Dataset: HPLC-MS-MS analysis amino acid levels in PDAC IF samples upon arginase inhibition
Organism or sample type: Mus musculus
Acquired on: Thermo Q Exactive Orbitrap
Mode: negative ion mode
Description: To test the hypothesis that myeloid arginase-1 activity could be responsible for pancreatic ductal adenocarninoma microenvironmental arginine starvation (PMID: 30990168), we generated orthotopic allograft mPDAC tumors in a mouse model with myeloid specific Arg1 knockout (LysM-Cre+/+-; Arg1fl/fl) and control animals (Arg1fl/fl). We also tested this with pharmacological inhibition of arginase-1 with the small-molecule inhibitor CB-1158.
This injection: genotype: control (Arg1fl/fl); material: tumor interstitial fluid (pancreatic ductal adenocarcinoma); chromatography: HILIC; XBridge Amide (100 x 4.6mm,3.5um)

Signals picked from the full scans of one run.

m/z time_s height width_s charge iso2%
235.1154 731 3.3e4 28 - -
89.4173 731 2.0e4 50 - -
183.1042 731 1.8e4 25 - -
137.3408 731 1.6e4 15 - -
89.1128 732 1.1e5 10 - -
88.9374 732 4.6e4 19 - -
88.8499 732 3.3e4 15 - -
89.0331 732 3.2e4 10 - -
145.2817 732 2.0e4 16 - -
329.0305 732 1.4e4 16 - -
219.0070 732 1.4e4 18 - -
114.9362 734 4.3e4 7 - -
253.0929 734 1.5e4 45 - -
160.1172 734 1.4e4 26 - -
165.0750 734 1.2e4 22 - -
92.0346 735 1.0e5 43 - -
89.0015 735 9.6e4 18 - -
135.0299 735 5.8e4 25 - -
125.9002 735 4.0e4 28 - -
219.0890 735 3.8e4 32 - -
121.0133 735 2.4e4 27 - -
141.0085 735 1.9e4 13 - -
97.9732 735 1.4e4 35 - -
117.0386 735 1.3e4 22 - -
88.6346 737 2.1e4 33 - -
144.0301 737 1.5e4 25 - -
140.9978 737 1.2e4 34 - -
257.1140 738 1.2e4 13 - -
89.0346 740 5.2e4 18 - -
87.0090 741 3.7e5 22 - -
89.0438 741 4.0e4 18 - -
89.0362 741 3.8e4 10 - -
138.0508 741 2.5e4 19 - -
141.0244 741 1.9e4 18 - -
74.0249 743 5.1e5 43 - -
238.9117 743 2.4e4 16 - -
294.9415 743 2.3e4 22 - -
123.0272 743 1.8e4 21 - -
165.0670 743 1.6e4 102 - -
83.0142 743 1.3e4 18 - -
